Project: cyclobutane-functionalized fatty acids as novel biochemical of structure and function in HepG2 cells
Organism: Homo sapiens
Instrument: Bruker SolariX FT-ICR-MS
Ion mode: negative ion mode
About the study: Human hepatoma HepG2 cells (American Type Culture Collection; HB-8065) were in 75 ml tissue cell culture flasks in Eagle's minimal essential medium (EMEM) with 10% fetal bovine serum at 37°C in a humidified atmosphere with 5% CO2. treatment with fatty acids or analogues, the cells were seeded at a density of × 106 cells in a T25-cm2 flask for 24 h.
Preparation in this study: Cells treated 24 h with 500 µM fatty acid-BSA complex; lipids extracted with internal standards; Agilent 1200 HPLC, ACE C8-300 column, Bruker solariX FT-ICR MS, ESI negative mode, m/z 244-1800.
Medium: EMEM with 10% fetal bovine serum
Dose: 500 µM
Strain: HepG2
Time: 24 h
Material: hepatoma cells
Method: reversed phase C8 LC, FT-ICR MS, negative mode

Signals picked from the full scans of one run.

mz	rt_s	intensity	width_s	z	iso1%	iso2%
792.538	1193	1.3e5	95	-	-	-
671.067	1196	9.6e4	6	-	-	-
264.190	1202	9.6e4	130	-	-	-
750.511	1203	9.7e4	9	-	-	-
806.551	1207	1.3e5	32	-	-	-
466.301	1207	7.8e4	5	-	-	-
845.554	1208	8.8e4	10	-	-	-
855.571	1210	1.7e5	124	-	-	-
806.590	1212	1.0e5	10	-	-	-
876.610	1213	9.6e4	7	-	-	-
268.874	1213	9.6e4	95	-	-	-
844.548	1215	1.7e5	64	-	-	-
750.510	1215	8.7e4	8	-	-	-
816.554	1216	1.5e5	57	-	-	-
827.082	1218	1.4e5	55	-	-	-
671.067	1218	9.9e4	18	-	-	-
307.262	1221	8.6e4	5	-	-	-
403.302	1222	1.5e5	18	-	-	-
791.543	1222	1.4e5	89	-	-	-
764.525	1222	1.4e5	54	-	-	-
747.548	1223	9.7e4	11	-	-	-
478.279	1227	1.2e5	22	-	-	-
778.541	1233	1.4e5	30	-	-	-
747.547	1234	7.9e4	10	-	-	-
858.598	1239	9.7e4	14	-	-	-
791.543	1240	1.4e5	35	-	-	-
845.551	1240	8.5e4	10	-	-	-
806.552	1242	1.7e5	30	-	-	-
779.545	1246	8.2e4	6	-	-	-
671.067	1249	7.7e4	10	-	-	-
919.527	1253	1.3e5	8	-	-	-
803.543	1255	8.7e4	6	-	-	-
858.598	1262	9.2e4	8	-	-	-
777.528	1265	1.2e5	12	-	-	-
872.542	1265	8.9e4	5	-	-	-
776.581	1267	1.4e5	40	-	-	-
829.557	1267	9.6e4	17	-	-	-
802.539	1270	1.3e5	59	-	-	-
764.526	1270	9.1e4	6	-	-	-
803.608	1271	8.1e4	6	-	-	-
567.526	1275	1.3e5	7	-	-	-
875.559	1277	1.2e5	16	-	-	-
981.097	1278	1.2e5	8	-	-	-
822.555	1282	1.5e5	15	-	-	-
872.540	1282	1.0e5	11	-	-	-
309.277	1283	9.4e4	12	-	-	-
695.495	1284	7.4e4	11	-	-	-
855.571	1287	1.1e5	17	-	-	-
947.556	1289	1.8e5	13	-	-	-
816.554	1290	1.2e5	23	-	-	-
805.578	1290	9.8e4	18	-	-	-
671.067	1291	1.1e5	24	-	-	-
268.874	1292	6.2e4	14	-	-	-
804.575	1293	1.8e5	37	-	-	-
798.509	1293	8.9e4	23	-	-	-
806.591	1294	1.0e5	8	-	-	-
819.536	1294	6.5e4	8	-	-	-
872.577	1297	1.5e5	25	1	62	-
719.518	1300	1.3e5	34	-	-	-
830.590	1300	8.2e4	10	-	-	-
697.510	1302	1.4e5	21	-	-	-
949.574	1305	8.6e4	11	-	-	-
849.490	1308	1.1e5	11	-	-	-
148.640	1308	1.1e5	13	-	-	-
832.571	1311	1.4e5	12	-	-	-
297.286	1313	1.4e5	11	-	-	-
297.789	1314	1.7e5	10	2	56	-
1027.843	1315	1.2e5	6	-	-	-
1031.809	1315	1.2e5	4	-	-	-
1072.813	1315	1.2e5	14	-	-	-
854.568	1316	1.0e5	6	-	-	-
671.067	1317	1.1e5	22	-	-	-
828.083	1319	1.0e5	9	-	-	-
981.098	1321	1.1e5	17	-	-	-
723.525	1323	1.4e5	9	-	-	-
872.577	1326	1.5e5	14	-	-	-
854.568	1326	1.0e5	6	-	-	-
792.519	1327	9.0e4	12	-	-	-
825.525	1328	7.8e4	11	-	-	-
830.590	1331	1.3e5	8	-	-	-
849.490	1332	1.5e5	12	-	-	-
746.535	1333	9.3e4	8	-	-	-
777.525	1334	7.0e4	8	-	-	-
724.526	1334	7.9e4	5	-	-	-
929.539	1337	1.3e5	9	-	-	-
804.523	1338	1.1e5	12	-	-	-
776.526	1338	9.7e4	22	-	-	-
725.540	1339	1.6e5	26	-	-	-
827.082	1340	1.5e5	99	-	-	-
402.297	1340	6.2e4	13	-	-	-
808.577	1341	1.5e5	31	-	-	-
776.581	1341	1.4e5	29	-	-	-
807.556	1341	9.8e4	11	-	-	-
268.537	1341	9.6e4	46	-	-	-
277.209	1341	6.5e4	6	-	-	-
792.519	1342	8.9e4	7	-	-	-
824.523	1343	1.7e5	48	-	-	-
276.875	1343	1.3e5	33	-	-	-
854.567	1345	1.0e5	8	-	-	-
268.874	1346	5.7e4	10	-	-	-
697.510	1348	1.5e5	24	-	-	-
720.520	1348	9.6e4	10	-	-	-
833.589	1351	1.6e5	50	-	-	-
721.510	1351	1.2e5	15	-	-	-
722.481	1354	1.6e5	32	-	-	-
804.586	1354	1.1e5	19	-	-	-
880.540	1354	1.1e5	4	-	-	-
805.538	1355	1.3e5	29	-	-	-
754.574	1356	1.5e5	17	-	-	-
847.566	1356	1.2e5	24	-	-	-
746.536	1357	1.1e5	6	-	-	-
723.484	1358	8.1e4	9	-	-	-
704.471	1360	1.6e5	18	-	-	-
775.514	1360	6.6e4	4	-	-	-
927.530	1363	1.1e5	7	-	-	-
749.499	1364	1.5e5	38	-	-	-
825.525	1364	7.5e4	5	-	-	-
833.530	1365	1.5e5	16	-	-	-
724.528	1366	9.4e4	13	-	-	-
872.577	1369	8.1e4	12	-	-	-
723.525	1369	1.6e5	26	-	-	-
753.558	1370	1.2e5	4	-	-	-
741.527	1372	1.5e5	7	-	-	-
276.203	1373	6.4e4	9	-	-	-
726.543	1378	1.3e5	14	-	-	-
725.540	1379	1.5e5	14	-	-	-
742.530	1379	1.1e5	13	-	-	-
817.538	1380	1.1e5	9	-	-	-
249.861	1380	6.0e4	5	-	-	-
770.559	1382	1.4e5	10	-	-	-
650.522	1382	7.4e4	6	-	-	-
831.534	1387	1.2e5	14	-	-	-
819.496	1389	1.7e5	14	1	69	-
297.278	1390	1.0e5	12	-	-	-
627.471	1391	1.7e5	18	1	59	-
732.501	1391	1.4e5	17	-	-	-
830.590	1391	1.3e5	22	-	-	-
276.875	1391	1.1e5	49	-	-	-
820.551	1392	1.1e5	11	-	-	-
808.577	1395	9.1e4	13	-	-	-
805.578	1398	9.5e4	7	-	-	-
730.485	1399	1.4e5	33	-	-	-
801.528	1399	8.8e4	6	-	-	-
882.496	1400	1.2e5	10	-	-	-
881.493	1401	1.3e5	6	-	-	-
722.481	1403	1.5e5	40	1	47	-
775.577	1405	1.1e5	16	-	-	-
907.508	1405	1.1e5	6	-	-	-
268.202	1407	1.6e5	99	3	60	-
776.527	1408	8.4e4	5	-	-	-
831.479	1409	1.2e5	6	-	-	-
745.485	1411	1.2e5	10	-	-	-
940.538	1412	1.6e5	8	-	-	-
780.547	1412	1.1e5	22	-	-	-
625.456	1412	8.4e4	8	-	-	-
834.542	1414	1.6e5	12	-	-	-
704.471	1414	1.5e5	18	-	-	-
297.278	1414	1.1e5	4	-	-	-
957.577	1415	1.1e5	10	-	-	-
689.461	1416	1.0e5	7	-	-	-
682.519	1416	9.6e4	12	-	-	-
833.589	1416	9.6e4	19	-	-	-
876.550	1417	1.1e5	31	-	-	-
797.512	1419	1.7e5	11	1	50	-
285.851	1419	6.9e4	6	-	-	-
832.589	1420	1.5e5	22	-	-	-
811.548	1420	1.3e5	9	-	-	-
827.082	1422	1.5e5	58	-	-	-
808.484	1422	1.2e5	10	-	-	-
981.095	1423	1.2e5	14	-	-	-
654.490	1424	1.8e5	30	-	-	-
294.524	1424	1.2e5	9	-	-	-
252.854	1425	6.7e4	5	-	-	-
808.578	1426	1.1e5	6	-	-	-
650.542	1426	8.2e4	9	-	-	-
828.081	1429	7.8e4	6	-	-	-
832.573	1430	1.6e5	30	-	-	-
734.458	1430	1.1e5	15	-	-	-
717.491	1430	9.0e4	8	-	-	-
276.875	1431	6.5e4	9	-	-	-
848.558	1433	1.5e5	7	-	-	-
805.578	1433	1.2e5	9	-	-	-
811.547	1434	1.4e5	23	-	-	-
282.207	1434	5.2e4	10	-	-	-
719.470	1437	1.8e5	13	-	-	-
680.504	1437	1.0e5	13	-	-	-
302.544	1437	5.9e4	10	-	-	-
858.562	1438	9.7e4	13	-	-	-
871.509	1439	1.4e5	13	-	-	-
876.599	1439	1.3e5	15	-	-	-
731.504	1439	8.3e4	5	-	-	-
734.536	1440	9.8e4	18	-	-	-
804.585	1440	1.2e5	7	-	-	-
277.535	1441	8.4e4	15	-	-	-
872.513	1442	1.2e5	5	-	-	-
808.577	1442	1.2e5	35	-	-	-
253.526	1444	9.0e4	12	-	-	-
851.539	1445	1.4e5	55	-	-	-
830.590	1446	1.1e5	8	-	-	-
747.500	1447	1.4e5	13	-	-	-
782.478	1447	1.3e5	13	-	-	-
877.190	1448	1.2e5	6	-	-	-
789.554	1448	7.6e4	5	-	-	-
276.875	1448	5.5e4	5	-	-	-
731.506	1451	1.5e5	13	-	-	-
262.198	1451	1.5e5	15	-	-	-
734.535	1451	1.0e5	13	-	-	-
772.530	1452	9.5e4	14	-	-	-
283.213	1452	7.1e4	9	-	-	-
808.492	1453	1.2e5	18	-	-	-
859.532	1454	1.4e5	7	-	-	-
851.589	1454	9.8e4	6	-	-	-
832.590	1456	1.5e5	6	-	-	-
286.523	1456	1.2e5	8	-	-	-
774.504	1458	1.2e5	4	-	-	-
804.586	1458	9.4e4	10	-	-	-
981.096	1458	9.3e4	6	-	-	-
245.506	1458	8.8e4	12	-	-	-
227.856	1458	6.3e4	8	-	-	-
580.484	1459	1.7e5	10	-	-	-
801.527	1460	1.4e5	78	-	-	-
799.528	1460	1.2e5	9	-	-	-
758.498	1460	1.0e5	10	-	-	-
660.447	1461	1.2e5	5	-	-	-
283.214	1461	6.6e4	4	-	-	-
954.512	1462	7.4e4	8	-	-	-
236.529	1462	4.6e4	8	-	-	-
759.484	1463	1.3e5	18	-	-	-
809.496	1463	9.1e4	8	-	-	-
774.509	1464	9.9e4	7	-	-	-
252.854	1464	8.8e4	9	-	-	-
278.523	1465	7.6e4	10	-	-	-
632.522	1466	1.2e5	14	-	-	-
442.768	1467	1.1e5	11	-	-	-
177.120	1467	8.7e4	6	-	-	-
687.465	1467	1.7e5	17	-	-	-
848.601	1468	1.4e5	54	-	-	-
912.540	1469	1.1e5	10	-	-	-
1673.028	1470	1.7e5	8	-	-	-
261.526	1470	1.2e5	13	-	-	-
709.533	1472	1.4e5	26	-	-	-
227.185	1472	8.4e4	12	-	-	-
924.598	1474	1.1e5	4	-	-	-
287.195	1475	1.4e5	30	-	-	-
681.531	1475	1.2e5	10	-	-	-
804.535	1476	1.4e5	26	-	-	-
282.879	1476	1.2e5	107	3	62	-
633.534	1477	1.5e5	34	-	-	-
854.529	1477	1.1e5	7	-	-	-
732.500	1477	1.1e5	7	-	-	-
277.535	1480	8.3e4	12	-	-	-
721.486	1481	1.7e5	10	-	-	-
568.485	1481	1.2e5	6	-	-	-
634.537	1481	1.1e5	21	-	-	-
747.477	1482	1.8e5	11	-	-	-
876.598	1482	1.7e5	35	-	-	-
789.553	1482	1.7e5	14	-	-	-
659.452	1482	1.4e5	13	-	-	-
1536.021	1484	1.2e5	8	-	-	-
975.723	1484	8.9e4	6	-	-	-
1551.001	1484	1.2e5	9	-	-	-
393.291	1484	9.3e4	13	-	-	-
227.857	1484	9.0e4	12	-	-	-
278.187	1485	1.0e5	13	-	-	-
747.527	1486	1.2e5	8	-	-	-
861.503	1487	1.5e5	7	-	-	-
1039.607	1487	1.1e5	5	-	-	-
834.485	1488	1.7e5	19	-	-	-
804.575	1489	1.4e5	6	-	-	-
1649.039	1489	1.2e5	4	-	-	-
876.599	1492	1.1e5	7	-	-	-
619.422	1492	8.8e4	13	-	-	-
645.437	1493	1.7e5	26	-	-	-
1677.006	1496	1.4e5	9	-	-	-
671.451	1496	1.0e5	9	-	-	-
804.575	1498	1.3e5	31	-	-	-
711.504	1499	1.7e5	6	-	-	-
1678.014	1499	1.6e5	11	-	-	-
996.597	1499	1.4e5	9	-	-	-
443.776	1501	1.6e5	8	2	51	-
599.489	1501	1.5e5	8	-	-	-
801.527	1501	1.2e5	8	-	-	-
758.516	1501	8.7e4	6	-	-	-
872.578	1502	1.4e5	7	-	-	-
712.565	1502	1.1e5	7	-	-	-
177.523	1502	9.8e4	7	-	-	-
1653.011	1502	1.4e5	6	1	126	-
981.097	1502	1.3e5	17	-	-	-
194.176	1502	1.2e5	12	-	-	-
650.486	1502	1.2e5	8	-	-	-
750.510	1503	8.5e4	7	-	-	-
737.577	1504	1.0e5	10	-	-	-
726.490	1506	1.4e5	7	-	-	-
275.531	1506	7.4e4	15	-	-	-
650.547	1506	6.7e4	11	-	-	-
671.451	1507	1.1e5	7	-	-	-
848.601	1507	1.1e5	4	-	-	-
608.515	1507	9.7e4	7	-	-	-
738.432	1507	6.9e4	8	-	-	-
734.353	1508	1.2e5	6	-	-	-
739.454	1508	8.5e4	7	-	-	-
814.575	1509	1.7e5	14	-	-	-
738.441	1509	1.2e5	8	-	-	-
903.560	1509	1.1e5	8	-	-	-
806.474	1511	1.3e5	11	-	-	-
838.530	1511	9.4e4	12	-	-	-
866.550	1511	1.3e5	10	-	-	-
369.249	1511	1.1e5	10	-	-	-
1524.028	1512	1.5e5	15	-	-	-
776.502	1512	1.5e5	12	-	-	-
1602.992	1512	1.4e5	8	-	-	-
815.579	1512	1.2e5	12	-	-	-
147.709	1512	9.5e4	9	-	-	-
287.867	1513	1.4e5	13	-	-	-
535.464	1513	1.1e5	22	-	-	-
735.561	1514	9.4e4	20	-	-	-
747.499	1515	1.2e5	7	-	-	-
153.113	1515	6.3e4	4	-	-	-
510.056	1515	6.1e4	5	-	-	-
255.520	1516	1.1e5	11	-	-	-
585.463	1517	1.7e5	10	-	-	-
382.257	1517	1.4e5	11	2	57	-
978.738	1517	1.3e5	10	-	-	-
1467.022	1517	1.3e5	8	1	113	-
152.912	1517	1.2e5	11	-	-	-
1525.029	1519	1.7e5	8	-	-	-
973.704	1519	9.8e4	12	-	-	-
762.500	1520	1.7e5	16	-	-	-
977.735	1520	1.3e5	20	-	-	-
832.573	1520	1.1e5	18	-	-	-
581.516	1520	8.7e4	8	-	-	-
934.619	1520	1.5e5	11	-	-	-
587.494	1521	1.2e5	9	-	-	-
662.463	1521	1.0e5	14	-	-	-
562.482	1521	9.7e4	17	-	-	-
253.514	1521	9.0e4	20	-	-	-
688.459	1523	1.7e5	13	-	-	-
355.575	1524	6.8e4	4	-	-	-
229.505	1525	1.8e5	13	-	-	-
812.559	1525	1.7e5	14	1	68	-
877.556	1526	1.7e5	14	-	-	-
714.458	1526	1.6e5	4	-	-	-
1071.770	1526	1.5e5	19	-	-	-
817.536	1526	9.0e4	11	-	-	-
715.468	1527	1.4e5	8	-	-	-
772.575	1527	1.3e5	8	-	-	-
802.576	1527	9.2e4	4	-	-	-
714.525	1528	1.6e5	13	-	-	-
737.576	1528	1.3e5	7	-	-	-
444.801	1528	7.5e4	9	-	-	-
357.261	1529	1.4e5	17	-	-	-
258.526	1529	9.9e4	7	-	-	-
747.530	1529	1.5e5	10	-	-	-
848.601	1529	1.1e5	12	-	-	-
357.250	1529	9.3e4	12	-	-	-
713.521	1530	1.4e5	15	-	-	-
142.908	1530	7.1e4	8	-	-	-
754.511	1531	1.5e5	16	-	-	-
357.763	1531	8.1e4	9	-	-	-
1050.639	1532	1.8e5	10	1	57	-
981.098	1532	1.5e5	18	-	-	-
788.514	1532	1.4e5	18	-	-	-
782.476	1532	1.2e5	14	-	-	-
878.567	1532	9.4e4	4	-	-	-
262.186	1532	6.9e4	13	-	-	-
1067.754	1533	1.2e5	6	-	-	-
714.449	1533	1.2e5	12	-	-	-
824.523	1533	1.2e5	7	-	-	-
1505.976	1534	1.3e5	5	1	130	-
1025.219	1535	1.7e5	6	-	-	-
1528.984	1535	1.1e5	5	-	-	-
812.503	1536	1.1e5	4	-	-	-
370.269	1537	1.5e5	22	2	49	-
370.257	1537	7.9e4	13	-	-	-
740.472	1537	1.7e5	21	-	-	-
1027.216	1537	1.7e5	7	-	-	-
1073.786	1537	1.1e5	11	1	104	-
858.503	1537	1.1e5	11	-	-	-
275.531	1537	7.8e4	54	-	-	-
148.112	1537	5.7e4	5	-	-	-
1026.219	1538	1.6e5	9	-	-	-
740.461	1539	1.3e5	11	-	-	-
808.490	1540	1.4e5	18	-	-	-
818.569	1540	1.1e5	11	-	-	-
1029.795	1540	1.0e5	7	-	-	-
835.509	1540	9.9e4	8	-	-	-
903.570	1541	1.7e5	13	-	-	-
1066.740	1541	1.6e5	15	-	-	-
1007.771	1541	1.4e5	33	-	-	-
249.532	1541	7.9e4	13	-	-	-
887.538	1542	1.3e5	6	-	-	-
812.503	1542	1.2e5	10	-	-	-
343.283	1542	6.5e4	5	-	-	-
262.870	1542	6.5e4	6	-	-	-
1559.004	1543	1.5e5	4	-	-	-
249.198	1545	1.3e5	103	-	-	-
395.278	1545	8.9e4	9	-	-	-
342.611	1545	8.9e4	12	-	-	-
343.954	1546	7.7e4	12	-	-	-
779.545	1546	1.5e5	16	-	-	-
